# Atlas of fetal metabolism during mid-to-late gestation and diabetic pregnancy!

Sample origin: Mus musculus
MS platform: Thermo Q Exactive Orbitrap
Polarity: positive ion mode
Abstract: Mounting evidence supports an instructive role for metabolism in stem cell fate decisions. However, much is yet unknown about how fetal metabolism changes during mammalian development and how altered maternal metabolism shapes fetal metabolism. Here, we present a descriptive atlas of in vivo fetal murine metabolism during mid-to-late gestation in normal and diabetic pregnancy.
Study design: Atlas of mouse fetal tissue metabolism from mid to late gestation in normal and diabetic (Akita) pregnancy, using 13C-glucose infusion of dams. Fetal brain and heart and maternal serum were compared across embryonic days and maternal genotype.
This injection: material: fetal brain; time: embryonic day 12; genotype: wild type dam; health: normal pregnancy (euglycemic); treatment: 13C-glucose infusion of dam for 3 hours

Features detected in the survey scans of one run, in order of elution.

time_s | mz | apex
206 | 273.1197 | 2.4e4
206 | 314.0904 | 2.3e4
206 | 346.0722 | 1.8e4
209 | 323.1799 | 1.9e5
209 | 324.0903 | 6.5e4
209 | 313.1744 | 4.9e4
209 | 220.1028 | 3.3e4
209 | 271.1130 | 2.7e4
209 | 200.0913 | 2.6e4
209 | 220.0953 | 2.5e4
209 | 189.1480 | 2.2e4
209 | 434.0371 | 2.0e4
209 | 436.1553 | 1.7e4
212 | 519.2465 | 4.2e4
212 | 191.0479 | 2.2e4
212 | 118.0498 | 1.7e4
212 | 227.1017 | 1.5e4
212 | 99.0554 | 1.4e4
215 | 114.0549 | 2.0e5
215 | 220.2022 | 8.0e4
215 | 90.0553 | 7.9e4
215 | 242.1120 | 5.0e4
215 | 238.0701 | 4.1e4
215 | 135.0753 | 4.0e4
215 | 501.2361 | 2.2e4
215 | 182.1018 | 2.1e4
215 | 173.0916 | 1.9e4
215 | 192.1670 | 1.8e4
215 | 237.1226 | 1.7e4
215 | 182.0476 | 1.7e4
215 | 391.9591 | 1.4e4
215 | 446.0685 | 1.3e4
218 | 146.0807 | 2.0e5
218 | 160.0963 | 1.7e5
218 | 168.0319 | 1.4e5
218 | 142.0859 | 1.2e5
218 | 192.0860 | 6.1e4
218 | 171.0759 | 5.3e4
218 | 342.2008 | 4.3e4
218 | 234.9815 | 3.5e4
218 | 355.1708 | 3.4e4
218 | 386.1728 | 2.8e4
218 | 363.1565 | 2.7e4
218 | 332.1842 | 1.9e4
218 | 199.1687 | 1.8e4
218 | 331.1851 | 1.6e4
218 | 180.0861 | 1.5e4
218 | 330.2011 | 1.2e4
222 | 137.0585 | 5.5e4
222 | 190.0138 | 4.1e4
222 | 128.0704 | 3.7e4
222 | 211.9956 | 2.7e4
222 | 126.0218 | 2.6e4
222 | 208.0634 | 2.1e4
222 | 170.0385 | 1.8e4
222 | 151.0862 | 1.4e4
222 | 195.0961 | 1.2e4
225 | 258.1690 | 1.4e5
225 | 215.1383 | 1.2e5
225 | 185.0586 | 3.4e4
225 | 186.0754 | 3.2e4
225 | 218.1020 | 2.9e4
225 | 347.1481 | 2.5e4
225 | 136.0441 | 2.3e4
225 | 401.1005 | 2.2e4
225 | 136.0560 | 2.0e4
228 | 114.0334 | 5.9e4
228 | 506.2345 | 5.2e4
228 | 333.1753 | 4.1e4
228 | 533.2256 | 3.2e4
228 | 210.1332 | 2.6e4
228 | 206.0662 | 2.2e4
228 | 395.3365 | 2.1e4
228 | 175.1073 | 1.9e4
228 | 215.1020 | 1.8e4
228 | 114.0824 | 1.7e4
228 | 485.2044 | 1.5e4
231 | 180.0320 | 1.0e5
231 | 212.1262 | 1.0e5
231 | 256.1646 | 1.0e5
231 | 192.0682 | 8.4e4
231 | 325.1526 | 7.5e4
231 | 152.0372 | 7.4e4
231 | 120.0654 | 7.3e4
231 | 309.1907 | 5.7e4
231 | 115.0632 | 5.6e4
231 | 503.2151 | 5.5e4
231 | 271.2731 | 5.2e4
231 | 212.0650 | 4.0e4
231 | 115.0865 | 3.9e4
231 | 227.1240 | 3.3e4
231 | 136.0479 | 3.1e4
231 | 352.1224 | 2.1e4
231 | 133.0791 | 2.0e4
235 | 276.1795 | 1.8e5
235 | 141.0654 | 1.2e5
235 | 237.0860 | 9.4e4
235 | 385.1953 | 8.3e4
235 | 203.1383 | 7.1e4
235 | 240.1415 | 5.6e4
235 | 114.0983 | 4.4e4
235 | 228.2678 | 3.3e4
235 | 253.0922 | 2.7e4
235 | 198.1120 | 2.0e4
235 | 294.1535 | 1.9e4
235 | 236.1120 | 1.6e4
235 | 168.1014 | 1.5e4
235 | 125.0595 | 1.4e4
235 | 198.0425 | 1.2e4
238 | 241.1536 | 2.0e5
238 | 228.2314 | 1.6e5
238 | 447.3567 | 8.0e4
238 | 149.0593 | 7.4e4
238 | 103.0542 | 6.8e4
238 | 181.0522 | 5.2e4
238 | 353.2058 | 5.0e4
238 | 190.0857 | 4.7e4
238 | 101.0711 | 4.7e4
238 | 325.1856 | 4.3e4
238 | 195.0873 | 3.7e4
238 | 326.1446 | 3.4e4
238 | 355.0918 | 2.7e4
238 | 91.0538 | 2.6e4
238 | 244.1172 | 2.1e4
238 | 415.2094 | 1.9e4
238 | 156.0650 | 1.7e4
238 | 307.1849 | 1.7e4
238 | 289.1747 | 1.6e4
238 | 423.0824 | 1.5e4
238 | 317.1150 | 1.5e4
238 | 81.0451 | 1.4e4
241 | 505.2310 | 2.2e5
241 | 166.0784 | 1.8e5
241 | 331.1636 | 1.4e5
241 | 166.0800 | 1.4e5
241 | 404.2163 | 1.4e5
241 | 167.0830 | 9.4e4
241 | 188.0675 | 8.0e4
241 | 210.0496 | 7.2e4
241 | 229.1538 | 6.5e4
241 | 166.1145 | 6.4e4
241 | 332.1685 | 5.7e4
241 | 442.3620 | 5.0e4
241 | 227.1382 | 4.8e4
241 | 131.0489 | 4.3e4
241 | 166.0763 | 3.7e4
241 | 166.0973 | 3.6e4
241 | 336.1909 | 2.9e4
241 | 324.1275 | 2.8e4
241 | 207.1123 | 2.8e4
241 | 149.0803 | 2.5e4
241 | 472.1796 | 2.4e4
241 | 269.1485 | 2.4e4
241 | 327.1541 | 2.3e4
241 | 193.1330 | 2.3e4
241 | 77.0383 | 2.2e4
241 | 107.0491 | 2.1e4
241 | 548.2943 | 2.1e4
241 | 244.0626 | 2.1e4
241 | 138.0543 | 2.0e4
241 | 117.0658 | 2.0e4
241 | 437.1680 | 2.0e4
241 | 262.1921 | 2.0e4
241 | 308.0898 | 2.0e4
241 | 504.2182 | 1.6e4
244 | 298.1133 | 2.4e5
244 | 166.0635 | 2.1e5
244 | 166.1100 | 2.0e5
244 | 166.0276 | 1.5e5
244 | 487.2203 | 1.1e5
244 | 184.1173 | 1.1e5
244 | 212.0859 | 8.6e4
244 | 212.0568 | 3.6e4
244 | 167.0367 | 3.0e4
244 | 117.1021 | 2.5e4
244 | 171.1372 | 2.4e4
244 | 278.1861 | 2.2e4
244 | 158.1387 | 2.2e4
244 | 330.0581 | 2.1e4
244 | 120.0453 | 1.7e4
244 | 254.1224 | 1.6e4
247 | 212.1295 | 1.1e5
247 | 189.0727 | 7.8e4
247 | 174.0755 | 5.1e4
247 | 239.1016 | 4.7e4
247 | 413.1220 | 3.7e4
247 | 114.0802 | 3.7e4
247 | 166.0994 | 3.6e4
247 | 150.0758 | 3.4e4
247 | 212.0523 | 3.1e4
247 | 164.0370 | 2.8e4
247 | 509.2021 | 2.6e4
247 | 212.1150 | 2.6e4
247 | 365.2055 | 2.2e4
251 | 362.0844 | 1.9e5
251 | 158.0807 | 1.1e5
251 | 176.0912 | 6.0e4
251 | 265.1385 | 3.4e4
251 | 252.1240 | 3.4e4
251 | 139.0975 | 2.9e4
251 | 159.0621 | 2.7e4
251 | 329.0829 | 1.9e4
251 | 212.1185 | 1.9e4
251 | 141.1130 | 1.5e4
251 | 232.1282 | 1.4e4
254 | 154.1069 | 2.0e5
254 | 212.0139 | 1.2e5
254 | 200.1275 | 5.5e4
254 | 258.0801 | 3.5e4
254 | 250.1039 | 3.4e4
254 | 573.1715 | 2.7e4
254 | 488.2233 | 2.7e4
254 | 212.0735 | 2.5e4
254 | 247.0915 | 2.0e4
254 | 197.1642 | 1.9e4
254 | 417.1959 | 1.5e4
254 | 168.1224 | 1.5e4
254 | 101.0599 | 1.5e4
257 | 137.0266 | 6.9e4
257 | 212.1029 | 5.1e4
257 | 119.0702 | 4.4e4
257 | 601.3318 | 4.2e4
257 | 231.1072 | 3.5e4
257 | 212.1079 | 2.9e4
257 | 137.0499 | 2.6e4
257 | 380.1899 | 2.5e4
257 | 269.0733 | 2.4e4
257 | 274.1751 | 2.1e4
257 | 194.0477 | 1.8e4
257 | 171.1723 | 1.3e4
261 | 212.0608 | 1.6e5
261 | 212.1258 | 1.1e5
261 | 212.1049 | 1.1e5
261 | 212.1754 | 1.0e5
261 | 212.0838 | 1.0e5
261 | 138.0425 | 8.0e4
261 | 129.1021 | 7.3e4
261 | 212.1114 | 7.1e4
261 | 148.0963 | 7.0e4
261 | 132.0587 | 6.9e4
261 | 118.0498 | 6.7e4
261 | 215.0936 | 6.0e4
261 | 144.1194 | 5.7e4
261 | 268.1743 | 3.9e4
261 | 212.1362 | 3.9e4
261 | 350.1432 | 3.8e4
261 | 267.1329 | 3.0e4
261 | 438.1954 | 2.7e4
261 | 154.0719 | 2.6e4
261 | 178.0856 | 2.3e4
261 | 362.1192 | 2.0e4
261 | 344.2165 | 2.0e4
261 | 255.1331 | 1.9e4
261 | 178.0606 | 1.8e4
264 | 132.0962 | 2.5e5
264 | 132.1067 | 1.9e5
264 | 132.0945 | 9.2e4
264 | 212.1778 | 9.1e4
264 | 144.1476 | 5.1e4
264 | 144.0566 | 4.9e4
264 | 176.0653 | 3.9e4
264 | 137.0399 | 3.5e4
264 | 269.1361 | 3.0e4
264 | 258.0937 | 2.6e4
264 | 162.0214 | 1.7e4
267 | 217.0675 | 2.2e5
267 | 192.0648 | 1.9e5
267 | 231.0732 | 1.8e5
267 | 258.1074 | 1.4e5
267 | 168.0762 | 1.3e5
267 | 85.0279 | 1.2e5
267 | 133.0988 | 1.2e5
267 | 345.1292 | 1.1e5
267 | 200.2368 | 9.8e4
267 | 413.3718 | 9.8e4
267 | 198.0867 | 8.5e4
267 | 222.1068 | 7.3e4
267 | 136.0753 | 6.1e4
267 | 165.0857 | 5.2e4
267 | 307.1499 | 4.9e4
267 | 350.1905 | 4.6e4
267 | 126.0659 | 3.5e4
267 | 253.1284 | 3.3e4
267 | 247.0470 | 2.7e4
267 | 145.0986 | 2.6e4
267 | 285.1101 | 2.6e4
267 | 196.0798 | 1.7e4
270 | 205.1207 | 2.3e5
270 | 132.0967 | 2.3e5
270 | 370.2320 | 2.0e5
270 | 204.0817 | 1.7e5
270 | 130.0495 | 1.7e5
270 | 175.0011 | 9.1e4
270 | 186.0867 | 8.1e4
270 | 420.1779 | 7.7e4
270 | 241.0786 | 7.5e4
270 | 144.0832 | 6.8e4
270 | 144.1216 | 5.8e4
270 | 307.0921 | 5.5e4
270 | 173.1279 | 5.1e4
270 | 387.0846 | 4.0e4
270 | 295.0650 | 3.9e4
270 | 536.2438 | 3.7e4
270 | 197.0776 | 3.5e4
270 | 255.2169 | 2.9e4
270 | 416.2045 | 2.6e4
270 | 113.0539 | 2.3e4
270 | 184.0585 | 1.9e4
270 | 131.1064 | 1.8e4
274 | 342.3099 | 1.4e5
274 | 200.1753 | 1.3e5
274 | 204.1062 | 1.2e5
274 | 132.1057 | 1.2e5
274 | 204.1015 | 1.1e5
274 | 190.0818 | 9.1e4
274 | 126.0772 | 7.2e4
274 | 205.1156 | 6.2e4
274 | 121.0362 | 4.5e4
274 | 256.0957 | 4.3e4
274 | 100.1113 | 3.6e4
274 | 557.2226 | 3.5e4
274 | 242.1570 | 3.5e4
274 | 197.9803 | 3.4e4
274 | 175.9983 | 3.3e4
274 | 413.1394 | 3.3e4
277 | 132.0863 | 2.4e5
277 | 132.0605 | 2.1e5
277 | 187.1072 | 1.1e5
277 | 102.0663 | 9.4e4
277 | 132.0819 | 7.6e4
277 | 122.0688 | 7.1e4
277 | 132.1116 | 5.9e4
277 | 514.3101 | 5.6e4
277 | 144.0547 | 3.8e4
277 | 206.1691 | 3.2e4
277 | 444.2686 | 2.8e4
277 | 210.0782 | 2.7e4
277 | 364.1350 | 2.3e4
280 | 204.1351 | 1.9e5
280 | 186.1119 | 1.6e5
280 | 204.1411 | 1.6e5
280 | 204.1614 | 1.5e5
280 | 535.2409 | 1.1e5
280 | 204.1666 | 9.2e4
280 | 145.0490 | 9.1e4
280 | 102.0905 | 6.8e4
280 | 87.1001 | 5.6e4
280 | 121.0572 | 5.4e4
280 | 132.1146 | 4.5e4
280 | 261.1199 | 4.4e4
280 | 292.1489 | 3.9e4
283 | 150.0765 | 1.3e5
283 | 204.0951 | 1.2e5
283 | 204.1379 | 1.1e5
283 | 132.1218 | 8.3e4
283 | 320.1801 | 8.2e4
283 | 117.1387 | 7.2e4
283 | 209.0678 | 6.5e4
283 | 261.1797 | 5.2e4
283 | 121.1064 | 3.3e4
286 | 193.1541 | 1.4e5
286 | 211.0681 | 1.1e5
286 | 217.1172 | 7.5e4
286 | 100.1116 | 4.8e4
286 | 202.1180 | 4.7e4
286 | 155.0444 | 4.7e4
289 | 321.2005 | 1.7e5
289 | 193.0941 | 1.3e5
289 | 338.1363 | 6.4e4
289 | 491.2146 | 5.9e4
289 | 214.1258 | 4.6e4
289 | 445.1629 | 3.7e4
289 | 400.1807 | 3.3e4
289 | 165.1130 | 3.2e4
289 | 248.2514 | 2.8e4
292 | 150.0082 | 1.9e5
292 | 151.0573 | 1.5e5
292 | 150.0643 | 1.5e5
292 | 150.0376 | 1.3e5
292 | 291.0686 | 1.2e5
292 | 176.1388 | 1.0e5
292 | 119.0926 | 9.8e4
292 | 132.1078 | 9.5e4
292 | 150.0789 | 9.1e4
292 | 418.1369 | 6.6e4
292 | 150.0328 | 6.1e4
292 | 192.0236 | 3.2e4
292 | 252.1615 | 3.2e4
292 | 366.1852 | 2.8e4
296 | 269.0868 | 2.6e5
296 | 127.0725 | 2.0e5
296 | 118.0952 | 2.0e5
296 | 151.0547 | 6.7e4
296 | 288.1903 | 6.3e4
296 | 423.1812 | 5.7e4
296 | 150.0827 | 5.2e4
296 | 172.0395 | 5.1e4
296 | 227.0629 | 5.0e4
296 | 154.0716 | 5.0e4
296 | 473.2040 | 5.0e4
